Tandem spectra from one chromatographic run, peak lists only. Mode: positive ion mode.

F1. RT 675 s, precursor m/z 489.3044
strong (>30%): 376.1751 377.1777
medium (5-30%): 320.1124 321.1147 375.1711 432.2362 433.2408

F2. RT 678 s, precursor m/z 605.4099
strong (>30%): 265.2854 363.3872 545.2355 546.4521 547.4359 549.2331 587.2878
medium (5-30%): 135.0668 163.1330 247.2377 267.2064 271.2933 289.3181 317.0884 321.2957 335.1093 345.3681 443.4315 488.4477 529.2853 531.4282 562.3372

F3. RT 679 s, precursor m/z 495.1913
strong (>30%): 439.1148
medium (5-30%): 369.1335 440.1096

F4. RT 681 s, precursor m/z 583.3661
strong (>30%): 97.0760 525.2515 543.2546
medium (5-30%): 375.1720 445.2907 501.1771 561.2706
weak (<5%): 210.7786 239.2362 254.7703 287.0790

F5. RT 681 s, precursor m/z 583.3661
strong (>30%): 525.3624 565.2509
medium (5-30%): 341.4052 445.3349 487.4771 496.2554 523.5369 528.2347 547.4254 553.0304 554.9777 566.3009 574.1332
weak (<5%): 364.2184 464.3706 485.8787 503.1630 527.3163 549.1925

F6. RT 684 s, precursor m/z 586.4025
strong (>30%): 487.2663 526.2791 545.3008 569.4484
medium (5-30%): 488.3333 525.2976 527.2512 530.2164 544.2955 563.2137 568.6171
weak (<5%): 362.2571 438.2530 531.2529

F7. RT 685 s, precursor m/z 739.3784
strong (>30%): 545.2961 641.5375 679.3638 682.6217 695.6659 721.4124 722.5242
medium (5-30%): 317.2228 365.4503 385.2661 398.9147 483.0432 510.3642 525.1274 563.2873 567.2283 612.0801 639.4463 676.8367 681.5485 683.3151 723.3485

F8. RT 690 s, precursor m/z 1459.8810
strong (>30%): 972.4510 975.1235 1335.3977 1381.8494 1399.7920 1430.9532 1437.5769 1441.4243 1459.8834
medium (5-30%): 768.1989 957.3885 973.1531 995.8418 1127.3894 1140.9689 1398.1663 1402.6141 1432.4570 1442.4736 1447.2833 1451.9075 1456.7479

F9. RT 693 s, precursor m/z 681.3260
strong (>30%): 195.0066 637.3422 663.2507 664.0904
medium (5-30%): 425.3132 454.9257 570.3039 571.4028 582.3126 583.6381 591.1461 619.5070 621.3704 622.9473 623.8357 625.5587 638.2136 640.3419 653.7391 656.3059 662.4231 665.3811

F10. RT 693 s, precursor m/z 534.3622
strong (>30%): 376.1754 377.1779 432.2373 433.2405 474.8708 489.3029
medium (5-30%): 288.9082 300.9084 304.9026 317.9122 322.9143 347.9225 375.1726 415.8572 433.8697 475.8720 488.3010 492.8810 534.3602

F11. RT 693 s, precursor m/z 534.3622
strong (>30%): 489.3082
medium (5-30%): 432.1641 433.2707 473.9012 474.8998 488.4252

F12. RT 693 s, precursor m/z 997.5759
strong (>30%): 509.2779 510.2815 511.2834
medium (5-30%): 941.4866 959.5054
weak (<5%): 294.3670 383.3253 396.0603

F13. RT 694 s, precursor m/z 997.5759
strong (>30%): 940.5149 941.5607
medium (5-30%): 509.3102 510.4179 511.3974 884.8835 942.5222 992.5874
weak (<5%): 970.9432 977.1189 980.3170

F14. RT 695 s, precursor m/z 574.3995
strong (>30%): 375.1715
medium (5-30%): 115.0751 319.1071 376.1601 431.2299
weak (<5%): 126.1222 225.0894 254.2771 483.6758

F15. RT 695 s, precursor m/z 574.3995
strong (>30%): 487.4378 518.2701 556.4292 557.4381 574.3954
medium (5-30%): 381.2876 420.2466 427.3674 431.2564 439.1555 458.4104 502.2680 514.2106 519.5385 524.0762 530.3491 558.6088 564.9258
weak (<5%): 316.2802 389.4305 546.3716 550.5244

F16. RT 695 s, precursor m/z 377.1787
strong (>30%): 265.0522 320.1125 321.1151 377.1778
medium (5-30%): 263.0464 264.0500

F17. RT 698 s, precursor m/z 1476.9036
strong (>30%): 872.1056 989.4474 990.3622 1223.9525 1276.8752 1295.6426 1327.7827 1331.9211 1336.4996 1373.7356 1403.3796 1414.8257 1416.2096 1421.3024 1440.4075
medium (5-30%): 1236.3765 1427.6937 1429.2510 1433.9508 1439.3982 1460.0720 1471.3361

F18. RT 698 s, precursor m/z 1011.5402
strong (>30%): 1011.5329
medium (5-30%): 955.4692 956.4717
weak (<5%): 90.0116 113.0899 190.1519 375.1564 401.9026 478.5052 528.2353 625.5478 660.8052 692.1356 721.6077 783.4564 810.9545

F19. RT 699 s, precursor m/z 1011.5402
strong (>30%): 955.5333 956.6227
medium (5-30%): 547.2582 923.7188 980.2385 981.6558 986.3234 993.4524 994.5605
weak (<5%): 982.5541

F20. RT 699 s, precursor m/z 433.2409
strong (>30%): 98.9843
medium (5-30%): 208.9529 210.9499 320.1124 321.1148 377.1779
weak (<5%): 376.1742

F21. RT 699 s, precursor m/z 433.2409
strong (>30%): 320.9320 322.9060 376.1926 377.1911
medium (5-30%): 211.0165 318.9627
weak (<5%): 208.9186

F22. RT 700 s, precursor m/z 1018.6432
strong (>30%): 531.2599 532.2635
medium (5-30%): 320.0730 541.1178
weak (<5%): 123.1175 145.8310 172.0294 271.0961 301.3773 571.5047 598.0673

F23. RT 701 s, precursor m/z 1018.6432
strong (>30%): 531.3301 532.2661 1001.5957
medium (5-30%): 532.9574 729.5265 801.4995 883.6278 930.0822 959.8138 978.5453 983.8667 1000.3682 1006.6354 1009.6256 1016.8677
weak (<5%): 972.3293 988.6672 994.5839

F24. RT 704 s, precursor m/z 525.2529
strong (>30%): 471.1082
medium (5-30%): 157.0799 215.7643 428.2915 439.5380 470.2150 481.5600 509.8807 510.7966

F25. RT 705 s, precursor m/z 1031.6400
strong (>30%): 919.3784 975.4415 976.4452
medium (5-30%): 503.1584 563.2295 863.3188 920.3792
weak (<5%): 106.8874 159.9419 796.0785 965.2528

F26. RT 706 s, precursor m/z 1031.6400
strong (>30%): 974.5265 975.4889 976.4253 1031.6366
medium (5-30%): 919.5038 920.4338 973.6324 1013.0897 1013.7345 1014.6217
weak (<5%): 545.0734 989.5378

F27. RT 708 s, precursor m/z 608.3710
strong (>30%): 548.2067 550.3896 551.2897 552.2330 553.1970 591.2159
medium (5-30%): 390.1116 395.0708 404.6681 489.4781 497.0641 507.2339 528.3776 546.6541 549.2252 579.0865 580.3228 592.3693 593.3436 594.4093
weak (<5%): 435.5244 600.0526

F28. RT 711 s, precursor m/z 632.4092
strong (>30%): 265.2758 557.5297 572.2694 573.2538 576.2518 614.1839
medium (5-30%): 189.0455 275.2907 293.2011 341.3872 427.0302 466.8297 507.4066 533.3180 536.3087 550.2257 553.5574 577.1177 586.3912 589.2978 604.3027 615.2938

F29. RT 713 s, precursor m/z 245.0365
strong (>30%): 182.0363

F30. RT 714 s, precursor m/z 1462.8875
strong (>30%): 976.5570 1403.8229 1418.1829 1422.5155 1430.8749 1443.1770
medium (5-30%): 531.5902 959.1796 978.3107 1095.6398 1100.7205 1121.5566 1136.5402 1317.5387 1322.7207 1323.5485 1329.4359 1348.6768 1369.5824 1393.5382 1426.4474 1444.1514

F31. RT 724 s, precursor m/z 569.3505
strong (>30%): 457.1617 475.1718 511.2840 513.2238 531.2344
medium (5-30%): 375.1583 401.0994 419.1100 510.2809 527.2742
weak (<5%): 405.3161 554.1902

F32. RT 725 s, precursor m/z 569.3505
strong (>30%): 513.2122
medium (5-30%): 457.1744 509.2435 514.2890 551.1580

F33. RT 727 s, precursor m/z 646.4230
strong (>30%): 282.9717 465.2336 466.3982 525.4648 546.1660 586.4459 591.2541 618.2751 628.3210 643.9968
medium (5-30%): 246.9413 404.2835 446.7597 459.6963 529.3012 549.1963 584.8398 589.1793 590.2454 616.1577 629.2945 637.8184

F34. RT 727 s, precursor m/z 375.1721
strong (>30%): 263.0462 319.1088 375.1714

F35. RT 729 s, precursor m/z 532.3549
strong (>30%): 375.1712 376.1749 432.2372 488.3000
medium (5-30%): 431.2339 474.8703

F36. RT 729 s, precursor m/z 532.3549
strong (>30%): 488.3057
medium (5-30%): 431.2449 432.2357 487.3928

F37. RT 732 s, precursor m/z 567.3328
strong (>30%): 509.3540 550.2665
medium (5-30%): 475.1494 492.3164 511.2288 549.2354

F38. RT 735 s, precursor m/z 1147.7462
strong (>30%): 1097.7416 1104.0879 1105.3019 1111.1615 1129.5298
medium (5-30%): 804.8346 1052.4825 1068.1968 1076.4423 1087.2266 1093.8899 1100.7147 1102.9843 1117.5249 1119.7469 1123.3204 1126.8060 1127.8235 1133.0679 1134.3112 1137.6382 1144.6625

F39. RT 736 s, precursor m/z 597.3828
strong (>30%): 313.3153 541.2852 542.1986 579.9811
medium (5-30%): 280.1728 283.1113 317.1440 337.2160 424.4078 479.3196 511.9671 518.4603 554.4083 555.5278 562.0671 568.2582 570.4084 579.2247 580.7023 581.3975 587.3436 588.8325

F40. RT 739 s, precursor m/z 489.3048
strong (>30%): 376.1752 377.1779
medium (5-30%): 320.1126 321.1154 375.1754 433.2412
weak (<5%): 319.1078

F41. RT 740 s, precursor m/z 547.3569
strong (>30%): 487.2930 529.1610 530.3366
medium (5-30%): 459.3821 517.2401 538.7112
weak (<5%): 460.3701 491.2984

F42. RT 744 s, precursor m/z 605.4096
strong (>30%): 265.2861 363.3354 546.3227 547.4525 549.2372 587.2816
medium (5-30%): 247.2567 271.2498 289.2531 321.2714 335.0912 345.2496 443.3600 488.3246 525.2552 529.3123 531.6683 545.2100 560.7044 562.3487 588.3680 591.4144

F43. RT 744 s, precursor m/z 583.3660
strong (>30%): 97.0760 525.2510 543.2538
medium (5-30%): 375.1628 376.1547 444.7573
weak (<5%): 241.7495 261.2866 312.8188 349.3755

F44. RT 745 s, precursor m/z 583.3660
strong (>30%): 525.3623 565.2371
medium (5-30%): 341.2466 393.1073 438.3644 449.1172 482.2173 521.1941 523.2050 527.3278 539.3986 541.2292 553.2929 562.0575 566.1288 574.8337
weak (<5%): 399.2314 403.2334 445.5423 497.3439 551.3256 552.6702

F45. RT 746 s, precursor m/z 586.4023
strong (>30%): 487.2575 526.2055 545.2769 569.4025
medium (5-30%): 488.2011 512.5919 524.3914 525.2366 527.1655 528.5211 530.2978 544.3698 568.1951
weak (<5%): 431.2617 481.3167 531.1436

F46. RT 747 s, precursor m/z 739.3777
strong (>30%): 739.3754
medium (5-30%): 640.8101 641.5764 665.3058 679.2280 721.2771 722.3928 729.6188
weak (<5%): 329.1922 415.4689 522.0935 567.3705 576.2812 585.1469 592.4559 653.0308 682.6587 683.3224 695.3245 700.9403 704.1998 710.1028

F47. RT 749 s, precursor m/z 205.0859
strong (>30%): 121.1002 135.1164 158.0298 166.9563 190.0775 203.0864

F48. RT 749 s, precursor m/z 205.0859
strong (>30%): 149.0445
medium (5-30%): 135.0429 148.1201 163.0556 177.1762 187.0520

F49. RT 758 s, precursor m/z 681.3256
strong (>30%): 194.9777 621.3744 663.3052 672.5744
medium (5-30%): 531.7816 557.1865 565.3464 579.3582 581.4328 582.5439 596.4277 607.0204 618.9546 620.1868 622.7469 623.4225 627.1239 637.6540 639.4112 645.0947 662.5226 664.4132

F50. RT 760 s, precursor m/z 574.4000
strong (>30%): 389.3145 487.3881 556.1948
medium (5-30%): 427.3850 448.3707 469.3853 476.3636 482.2953 500.4846 513.8968 514.9260 516.2746 518.2557 529.4285 547.1722 557.3505 565.5423
weak (<5%): 431.3435 445.3701 477.3357 521.1810 539.3138

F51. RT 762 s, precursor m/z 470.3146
strong (>30%): 452.2655
medium (5-30%): 104.1118 183.9619 185.0963 186.0281 452.9397 470.3183

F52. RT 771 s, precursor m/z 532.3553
strong (>30%): 375.1718 431.2340
medium (5-30%): 487.2965
weak (<5%): 532.3547

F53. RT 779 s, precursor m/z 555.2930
strong (>30%): 537.2488
medium (5-30%): 313.3864 463.2300 499.1013 537.8611
weak (<5%): 198.9614 382.2815 481.3022

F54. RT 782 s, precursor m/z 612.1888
strong (>30%): 553.1620 556.1807 594.3274
medium (5-30%): 298.8729 330.2830 355.1497 372.9484 432.3779 489.0497 520.3633 527.2853 538.4962 550.9546 554.2084 554.9572 569.2124 576.3744 580.3730 582.2144 586.0216 590.1376 595.1636

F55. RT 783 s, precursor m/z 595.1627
strong (>30%): 415.2292 539.0755 565.1317
medium (5-30%): 223.0148 271.2141 279.0583 282.9559 335.1196 356.9819 388.9286 406.9361 483.0889 509.1474 566.1342 577.3651
weak (<5%): 540.2153 576.5383

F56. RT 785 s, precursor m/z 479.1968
strong (>30%): 423.1052
medium (5-30%): 447.1834

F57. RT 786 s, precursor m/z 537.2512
strong (>30%): 149.0447 155.0102 184.0729 282.0507 299.0615 300.0625 313.2730 399.3075
medium (5-30%): 98.9844 109.1011 150.0441 167.0554 221.0840 223.0630 225.0165 281.0511 344.9725 345.9770 360.0289 415.0340 416.0356 477.8785

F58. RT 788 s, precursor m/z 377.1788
strong (>30%): 264.0500 265.0522 320.1123 321.1151 377.1778
medium (5-30%): 263.0466

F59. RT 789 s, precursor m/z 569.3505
strong (>30%): 184.0730 511.2850 513.2236 531.2346
medium (5-30%): 185.0766 393.0885 457.1630 475.1725 482.2340 510.2824

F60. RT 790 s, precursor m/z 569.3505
strong (>30%): 513.2487 551.2258
medium (5-30%): 184.0947 393.2240 449.1304 457.2889 482.3253 514.3268 551.9672
weak (<5%): 477.2210 509.2640

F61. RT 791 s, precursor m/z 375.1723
strong (>30%): 263.0466 319.1091 375.1717

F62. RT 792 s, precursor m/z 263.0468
strong (>30%): 245.2281
medium (5-30%): 125.1602 149.1239 159.0863 163.1147 165.0482 167.1431 189.1491 205.0278 217.1758 246.0795
weak (<5%): 191.1301 207.1981 219.0507

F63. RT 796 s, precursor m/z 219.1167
strong (>30%): 91.0128 141.0958
medium (5-30%): 123.1234 131.8660
weak (<5%): 201.2487

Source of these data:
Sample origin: Homo sapiens
MS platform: LTQ Orbitrap Velos
Run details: material: cultured lung cells, lipid extract; extract: MPLEx chloroform/methanol, organic phase (lipids); method: lipidomics LC-MS/MS, positive mode, C18 column, LTQ Orbitrap Velos; time: 36 h; treatment: mock infection; strain: Calu-3
Data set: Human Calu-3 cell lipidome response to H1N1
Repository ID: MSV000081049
